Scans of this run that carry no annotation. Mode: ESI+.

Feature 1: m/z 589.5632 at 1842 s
Peak	m/z	Abund
1	307.3391	116
2	365.4503	68
3	435.7297	67
4	476.5668	77
5	502.6696	586
6	513.2089	85
7	515.5253	65
8	529.6057	155
9	531.6403	108
10	533.5408	210
11	553.7683	129
12	557.7929	75
13	571.6567	1000
14	572.6029	214

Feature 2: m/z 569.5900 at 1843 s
Peak	m/z	Abund
1	287.0724	431
2	457.3677	73
3	495.5313	76
4	506.6815	251
5	509.5795	163
6	511.6163	281
7	513.3036	432
8	514.2147	87
9	524.5496	182
10	525.6367	135
11	550.7770	145
12	551.6120	1000
13	552.5873	337
14	560.6596	140

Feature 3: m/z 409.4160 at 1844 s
Peak	m/z	Abund
1	99.1244	1000
2	138.0952	54
3	139.1679	53
4	140.1780	788
5	140.8511	135
6	153.2000	51
7	183.1905	97
8	239.2602	49
9	255.2784	105
10	287.3481	51
11	321.4004	93
12	323.3682	75
13	352.4313	95
14	353.4179	401

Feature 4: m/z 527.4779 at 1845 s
Peak	m/z	Abund
1	383.4175	110
2	405.8088	90
3	425.4486	99
4	453.4991	92
5	464.5329	200
6	469.5610	281
7	471.4355	312
8	481.6775	85
9	482.6567	175
10	495.5275	83
11	509.4850	1000
12	510.4700	295
13	518.9714	547
14	519.6679	180

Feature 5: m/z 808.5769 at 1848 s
Peak	m/z	Abund
1	227.2893	1000
2	227.9002	118
3	459.4468	57
4	487.5199	52
5	749.7627	132
6	791.0134	90
7	791.8075	587

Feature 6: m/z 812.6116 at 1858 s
Peak	m/z	Abund
1	184.1491	41
2	208.1301	97
3	227.2632	1000
4	227.9892	149
5	605.8055	132
6	627.7794	121
7	671.8094	48
8	700.8230	40
9	714.9297	73
10	725.7601	117
11	753.8855	52
12	794.7772	122
13	795.8457	152

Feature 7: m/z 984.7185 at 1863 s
Peak	m/z	Abund
1	199.1328	149
2	213.1484	511
3	225.1481	122
4	309.2788	1000

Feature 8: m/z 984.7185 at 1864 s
Peak	m/z	Abund
1	213.1607	125
2	225.1708	82
3	309.3444	1000
4	310.3781	31
5	331.3162	31
6	335.3712	83
7	353.4269	90
8	441.3863	92
9	899.8475	43
10	903.7780	33
11	920.9625	112
12	934.9786	34
13	935.8755	240
14	966.8723	33

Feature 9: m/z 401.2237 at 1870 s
Peak	m/z	Abund
1	95.0856	9
2	109.1013	11
3	135.0802	8
4	149.0596	14
5	175.1115	7
6	289.0980	14
7	300.3260	23
8	311.2944	52
9	312.2980	11
10	345.1612	232
11	365.3197	9
12	382.3667	21
13	383.3320	52
14	401.2237	1000

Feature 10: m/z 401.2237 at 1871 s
Peak	m/z	Abund
1	149.0565	38
2	233.2939	37
3	275.2385	70
4	289.3497	55
5	300.3484	94
6	323.3997	38
7	343.3273	32
8	345.2346	1000
9	346.1512	34
10	355.3918	119
11	356.3833	124
12	365.4264	126
13	383.4689	989
14	384.4308	83

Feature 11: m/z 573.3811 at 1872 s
Peak	m/z	Abund
1	419.7197	160
2	442.6856	83
3	461.5471	1000
4	499.6727	88
5	513.6070	125
6	514.6774	86
7	516.7287	122
8	517.5221	203
9	527.6894	103
10	528.6804	97
11	537.6138	101
12	554.7402	288
13	555.6458	689
14	556.6235	193

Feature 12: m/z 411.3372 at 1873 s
Peak	m/z	Abund
1	225.2755	54
2	243.2356	38
3	287.3189	50
4	299.2798	76
5	326.3607	30
6	327.3666	42
7	353.3831	38
8	355.4069	1000
9	356.3272	66
10	392.4778	336

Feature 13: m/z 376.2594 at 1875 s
Peak	m/z	Abund
1	166.8587	44
2	233.0076	36
3	291.0194	50
4	293.3235	246
5	301.3723	53
6	317.3925	47
7	319.8035	48
8	358.3959	1000
9	359.3241	162

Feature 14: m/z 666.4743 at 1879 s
Peak	m/z	Abund
1	138.1284	114
2	210.2507	1000
3	606.7025	31
4	608.7151	33
5	610.5582	38
6	648.6415	71

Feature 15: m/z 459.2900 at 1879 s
Peak	m/z	Abund
1	123.1165	41
2	149.0598	88
3	291.0832	43
4	302.2104	61
5	347.1404	321
6	355.0910	36
7	385.1935	104
8	401.2181	43
9	402.2274	424
10	403.1969	1000
11	403.2363	915
12	413.7971	35
13	441.2551	674

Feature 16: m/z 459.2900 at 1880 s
Peak	m/z	Abund
1	401.3946	121
2	402.3688	868
3	403.3133	1000
4	404.0032	66
5	441.4240	116

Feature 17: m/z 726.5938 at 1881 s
Peak	m/z	Abund
1	270.3155	1000
2	401.2239	721
3	457.2867	314

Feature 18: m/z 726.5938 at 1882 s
Peak	m/z	Abund
1	401.3313	154
2	457.4109	1000

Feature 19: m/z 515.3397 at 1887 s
Peak	m/z	Abund
1	347.1408	34
2	403.2030	182
3	441.2549	339
4	459.2650	1000
5	497.3175	42

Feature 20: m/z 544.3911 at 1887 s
Peak	m/z	Abund
1	139.9234	94
2	148.8386	109
3	164.9164	105
4	178.0591	95
5	193.1293	96
6	292.1114	111
7	292.2026	108
8	296.6773	106
9	302.8115	101
10	331.1045	124
11	345.1501	151
12	401.2220	1000
13	457.2865	403

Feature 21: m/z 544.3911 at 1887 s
Peak	m/z	Abund
1	428.5045	71
2	457.5325	1000
3	467.8566	50
4	481.6525	65
5	484.4825	62
6	488.5350	201
7	498.5959	33
8	499.5660	58
9	508.9119	43
10	513.5498	36
11	525.7838	144
12	526.6243	452
13	527.5273	145
14	535.7226	37

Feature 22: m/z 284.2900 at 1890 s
Peak	m/z	Abund
1	139.1657	142
2	151.1233	246
3	153.1761	156
4	178.2119	177
5	184.2235	220
6	188.1325	141
7	192.8668	115
8	211.1860	444
9	239.2979	1000
10	254.8150	180
11	256.2701	218
12	269.1837	128

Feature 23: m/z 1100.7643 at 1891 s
Peak	m/z	Abund
1	227.2459	1000
2	271.2843	62
3	359.3599	105
4	487.5277	32
5	531.5669	46
6	575.6089	35
7	857.9180	68
8	1083.9221	382

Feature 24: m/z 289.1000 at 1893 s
Peak	m/z	Abund
1	123.1346	117
2	136.1405	30
3	149.1646	429
4	173.2015	33
5	194.1835	51
6	199.2191	31
7	218.1681	49
8	226.1142	43
9	228.2382	136
10	229.2608	194
11	230.0504	65
12	234.1649	43
13	244.1823	33
14	271.3412	1000

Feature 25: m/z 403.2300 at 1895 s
Peak	m/z	Abund
1	149.0920	49
2	174.2155	54
3	193.1434	75
4	263.3188	62
5	277.2274	43
6	329.3573	38
7	335.3758	150
8	345.2847	239
9	346.2899	1000
10	347.3115	379
11	367.4400	52
12	375.4239	35
13	385.4619	928
14	386.2986	36

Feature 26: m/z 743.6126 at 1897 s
Peak	m/z	Abund
1	322.3796	50
2	476.5249	393
3	477.5286	104
4	544.6278	113
5	545.6232	67
6	588.6465	152
7	589.6827	67
8	630.7357	367
9	631.6936	1000
10	632.3326	38

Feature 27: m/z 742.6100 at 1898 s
Peak	m/z	Abund
1	98.0965	44
2	184.0730	47
3	322.2350	107
4	390.2975	36
5	460.3631	41
6	476.3574	317
7	477.3650	33
8	501.3652	45
9	527.4184	32
10	544.4197	289
11	588.4825	124
12	630.4803	596
13	656.5433	40
14	742.6056	1000

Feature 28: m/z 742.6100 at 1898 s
Peak	m/z	Abund
1	460.5621	39
2	476.5663	105
3	477.5689	65
4	501.5680	38
5	544.6379	285
6	572.7948	31
7	588.7231	58
8	589.7134	39
9	630.7087	1000
10	631.6346	33
11	656.8214	80

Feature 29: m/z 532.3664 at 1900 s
Peak	m/z	Abund
1	376.4471	66
2	389.2243	82
3	457.5339	164
4	459.7329	90
5	469.6551	112
6	471.5580	108
7	474.5497	113
8	485.6871	64
9	489.5553	73
10	495.7172	75
11	497.5607	97
12	513.6243	414
13	514.6564	1000
14	515.5826	495

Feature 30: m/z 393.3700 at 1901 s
Peak	m/z	Abund
1	169.1385	108
2	267.3294	41
3	281.3331	1000
4	281.9902	47
5	309.3638	40
6	333.3808	44
7	376.3854	680

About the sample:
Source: Homo sapiens
MS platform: LTQ Orbitrap Velos
Study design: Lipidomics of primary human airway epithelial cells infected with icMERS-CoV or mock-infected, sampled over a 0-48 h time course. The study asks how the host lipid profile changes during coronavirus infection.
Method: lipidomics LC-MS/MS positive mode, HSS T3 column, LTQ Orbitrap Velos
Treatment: mock infection
Time: 12 h
Material: primary human airway epithelial cells
Dataset: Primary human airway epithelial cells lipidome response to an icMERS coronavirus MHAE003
